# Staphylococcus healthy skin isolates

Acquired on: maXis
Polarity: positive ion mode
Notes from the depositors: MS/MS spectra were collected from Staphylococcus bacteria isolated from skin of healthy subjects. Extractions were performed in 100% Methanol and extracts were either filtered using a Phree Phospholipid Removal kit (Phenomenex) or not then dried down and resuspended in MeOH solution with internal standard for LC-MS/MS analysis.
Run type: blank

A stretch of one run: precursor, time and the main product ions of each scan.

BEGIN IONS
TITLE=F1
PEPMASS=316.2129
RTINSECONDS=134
303.0739 21
291.1143 21
255.0998 22
231.1227 29
226.1936 21
225.1277 24
201.1245 22
197.0894 27
186.0892 30
174.1307 21
173.1208 28
149.0581 34
148.0616 60
148.0408 25
142.0801 64
102.0898 100
102.0579 28
END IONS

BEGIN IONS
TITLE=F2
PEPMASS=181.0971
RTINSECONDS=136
181.0940 100
160.8848 7
159.9696 27
155.1101 21
141.9264 21
98.0757 14
END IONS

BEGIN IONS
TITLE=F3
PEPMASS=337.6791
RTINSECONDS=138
268.1662 7
261.1258 9
246.1336 4
245.1380 15
244.1288 100
233.1306 18
227.0983 15
226.1587 4
226.1158 8
172.1166 6
171.1144 48
144.1198 7
143.1169 78
143.0876 5
130.0511 5
116.0742 8
110.0672 5
84.0454 6
END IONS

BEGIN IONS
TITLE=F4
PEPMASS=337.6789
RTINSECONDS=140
330.1802 5
268.1682 12
261.1205 12
261.0830 4
249.1240 4
245.1322 10
244.1290 100
233.1241 20
227.1039 10
172.1137 6
171.1133 60
171.0686 5
168.1166 4
147.0753 4
147.0636 4
144.1193 8
143.1189 63
110.0742 6
END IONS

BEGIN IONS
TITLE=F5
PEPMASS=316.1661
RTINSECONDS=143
277.1537 15
273.1334 29
272.1349 95
255.1172 15
244.1140 13
231.1148 18
229.1538 100
228.1035 16
213.0773 14
195.1126 13
185.1768 18
183.1271 24
175.1402 18
157.0918 14
149.0533 17
147.0563 19
141.0759 14
130.0460 27
END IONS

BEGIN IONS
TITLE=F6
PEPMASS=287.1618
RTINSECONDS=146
285.2836 9
267.1597 8
266.0184 14
259.2425 11
251.1637 15
250.1301 13
243.0349 9
222.1063 9
214.1303 25
196.0983 8
181.1116 11
157.1192 10
151.1048 14
142.0929 13
121.0860 12
120.0867 8
116.0712 100
107.0561 13
END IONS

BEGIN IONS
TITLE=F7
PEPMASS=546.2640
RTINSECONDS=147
543.2601 71
494.2666 51
493.2597 54
471.2282 82
463.2880 60
439.1316 62
425.2211 96
340.1301 76
320.1822 63
297.1584 61
286.1029 54
246.1392 72
245.1349 52
229.1125 54
215.1406 100
148.0583 55
128.0720 58
115.0539 52
END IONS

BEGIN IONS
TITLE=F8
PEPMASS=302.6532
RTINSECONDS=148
292.0314 9
289.0867 6
261.1272 45
247.0645 9
233.1298 20
227.0936 18
227.0573 9
207.1241 7
197.1293 15
195.1176 7
169.1386 14
161.0939 6
137.0775 8
136.0768 23
117.0660 9
116.0700 100
102.0496 24
88.0358 9
END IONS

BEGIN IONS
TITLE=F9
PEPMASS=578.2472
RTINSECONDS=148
575.2937 54
508.1976 35
452.1759 43
428.2253 41
383.1050 47
376.1639 75
358.1651 42
332.1296 100
314.1776 35
303.1666 35
286.1611 38
247.1184 54
239.1183 36
229.1476 37
226.1158 35
217.1405 46
203.0825 60
127.0928 45
END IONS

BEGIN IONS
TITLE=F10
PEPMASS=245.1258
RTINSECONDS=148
245.1291 100
243.0904 11
205.0056 11
197.1315 18
END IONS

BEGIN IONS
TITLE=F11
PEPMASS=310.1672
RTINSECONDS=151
307.0638 17
301.1948 14
251.1086 12
246.1374 16
245.1797 24
245.1190 12
244.1651 51
241.0314 14
218.1324 13
217.1316 40
197.1251 14
181.1300 16
160.1045 14
130.0839 16
104.0526 100
101.1019 12
94.0648 23
84.0405 22
END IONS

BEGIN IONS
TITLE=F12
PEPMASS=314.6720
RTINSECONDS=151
311.1751 15
301.1393 15
288.1583 18
285.1384 15
284.1290 100
284.0858 27
256.1078 19
250.1240 19
214.1182 41
203.0739 15
197.1293 17
186.1190 23
184.1012 19
169.0989 21
169.0587 22
155.0476 19
132.1056 18
86.0959 42
END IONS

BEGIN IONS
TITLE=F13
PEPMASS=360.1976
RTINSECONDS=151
360.2002 100
352.6507 13
330.1354 15
312.1999 16
286.9780 12
267.1232 10
229.1603 23
229.1049 18
217.1346 22
217.0754 13
213.1143 14
210.1147 15
200.0806 11
183.1502 12
163.0764 22
148.0284 14
104.0554 21
104.0407 16
END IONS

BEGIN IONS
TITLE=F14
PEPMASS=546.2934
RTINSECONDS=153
546.2917 73
544.2674 17
475.2371 13
431.2394 28
431.2076 19
377.1907 50
376.1885 100
321.1672 16
268.1637 35
261.1274 38
244.1019 13
233.1318 76
215.1392 23
197.1403 14
197.0919 14
186.0730 16
156.0729 19
102.0559 21
END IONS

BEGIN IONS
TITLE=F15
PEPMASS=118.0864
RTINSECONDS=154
118.1801 4
118.1198 15
118.0869 100
118.0512 13
END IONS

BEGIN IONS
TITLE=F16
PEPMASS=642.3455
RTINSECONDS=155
642.3479 100
525.2809 12
497.2877 7
473.2480 20
472.2424 83
468.2222 8
455.2195 21
454.2265 8
375.1856 27
358.1819 12
357.1843 23
355.1533 31
258.0992 10
226.1197 56
226.0778 8
212.1066 7
209.1012 10
198.1219 23
END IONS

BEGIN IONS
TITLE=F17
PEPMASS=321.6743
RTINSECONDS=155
310.1425 13
288.2045 11
272.0919 11
255.0224 13
227.1197 16
226.1189 100
212.1069 15
191.0929 14
184.1118 12
183.1088 10
171.1101 25
143.1182 53
128.0759 16
119.0947 12
118.0858 13
115.0837 37
102.0494 13
85.0239 14
END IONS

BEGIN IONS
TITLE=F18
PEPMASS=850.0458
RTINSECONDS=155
850.0512 36
812.9754 5
809.0004 12
808.9309 10
807.9973 100
681.6841 5
676.9666 5
675.9874 10
583.9816 5
563.9647 5
544.9494 4
543.9582 6
523.9590 6
494.1497 6
459.9967 5
341.1500 5
247.9285 6
208.1030 4
END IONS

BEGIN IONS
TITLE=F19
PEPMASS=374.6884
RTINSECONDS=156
341.1377 7
340.1346 24
261.0894 31
245.1655 19
245.1296 9
244.1671 100
244.0780 8
243.0817 23
234.0996 7
233.0960 59
226.1577 9
218.1379 6
217.1363 25
217.0799 9
215.0873 33
185.0915 19
168.0804 7
167.0785 36
END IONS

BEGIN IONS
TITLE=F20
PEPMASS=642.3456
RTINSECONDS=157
642.3517 100
640.3530 22
617.2872 23
525.2844 43
472.2474 52
472.1640 25
463.9713 21
375.1796 23
355.1669 20
338.0543 26
284.1648 31
245.1054 42
230.1165 23
226.1135 51
183.1519 20
182.1017 37
143.1152 23
120.0658 23
END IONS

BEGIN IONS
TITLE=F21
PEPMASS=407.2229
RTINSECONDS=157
312.1797 11
294.1720 19
286.1317 14
284.1267 12
263.0402 11
241.1158 15
218.1252 11
217.1190 100
215.1350 14
211.1423 28
197.1348 20
195.1146 13
192.0462 11
187.0775 16
187.0539 15
183.1442 36
182.1107 13
159.0814 15
END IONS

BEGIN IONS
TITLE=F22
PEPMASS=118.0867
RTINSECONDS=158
118.0848 100
95.0146 13
END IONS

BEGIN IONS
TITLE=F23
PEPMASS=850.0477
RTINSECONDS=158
850.0434 32
810.0074 6
808.9982 21
808.0059 100
807.9017 7
675.9775 18
597.2691 6
563.9496 18
543.9557 12
431.9047 6
414.2557 6
372.1492 6
359.9388 9
346.1330 7
319.9382 11
270.1042 6
258.0910 6
244.1277 6
END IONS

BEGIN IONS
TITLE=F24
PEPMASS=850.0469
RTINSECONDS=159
813.1181 5
809.0400 15
809.0015 21
808.0097 100
807.8855 10
655.9981 6
651.2265 5
563.9220 5
447.1461 5
431.9644 5
406.1395 6
388.9846 6
328.0965 5
307.9732 6
299.9310 7
299.9065 5
248.9029 7
215.1361 5
END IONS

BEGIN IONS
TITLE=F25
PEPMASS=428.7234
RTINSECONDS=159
427.2082 20
286.1192 20
284.1234 30
272.1606 46
259.0975 18
229.1626 38
215.1352 44
214.1202 45
196.1153 28
195.1082 57
186.1244 55
184.1262 20
167.1179 31
155.0818 23
153.1111 25
148.0570 100
128.0685 25
102.0558 45
END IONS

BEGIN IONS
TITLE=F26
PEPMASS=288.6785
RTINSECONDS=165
287.1145 4
252.1550 13
251.1493 42
224.1394 4
223.1552 51
210.0757 5
206.1288 4
183.1457 4
183.1236 4
180.1619 4
178.1304 9
117.0660 5
116.0716 100
111.0750 6
110.0720 57
110.0409 6
86.0928 5
76.0264 4
END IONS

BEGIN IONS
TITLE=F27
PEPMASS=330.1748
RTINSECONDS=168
324.0857 12
293.0229 12
268.1667 16
245.1125 100
227.1036 22
218.1353 9
217.1331 18
200.0830 9
171.1141 21
169.1324 10
169.0945 15
148.0583 23
143.1128 23
141.1000 13
130.0475 11
125.0933 11
116.0670 16
102.0506 12
END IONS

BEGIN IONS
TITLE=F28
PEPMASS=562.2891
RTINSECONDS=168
436.2018 23
360.1897 49
334.1478 20
316.1362 20
316.1049 17
302.1750 19
286.1724 33
280.1287 18
253.1162 21
230.1646 26
229.1526 100
197.1271 22
185.0462 25
173.1311 20
167.0897 20
167.0750 20
104.0523 25
104.0380 20
END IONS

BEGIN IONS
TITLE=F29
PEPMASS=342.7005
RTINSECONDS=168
340.1846 5
328.2311 6
244.1409 11
244.1211 6
243.1323 100
231.1172 16
230.1133 98
230.0818 9
215.1397 50
214.0865 6
213.1647 9
213.0885 59
211.1441 4
197.1272 4
185.1652 14
183.1555 4
133.0616 44
86.0955 19
END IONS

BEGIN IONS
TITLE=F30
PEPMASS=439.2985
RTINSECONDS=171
439.2952 71
416.1589 13
397.0227 12
380.1352 11
327.2051 29
326.2067 77
324.1372 13
274.0513 11
254.1649 15
245.1297 44
229.1559 56
228.1296 14
211.1461 100
202.0451 11
197.1266 15
183.1530 12
133.0890 12
98.0599 13
END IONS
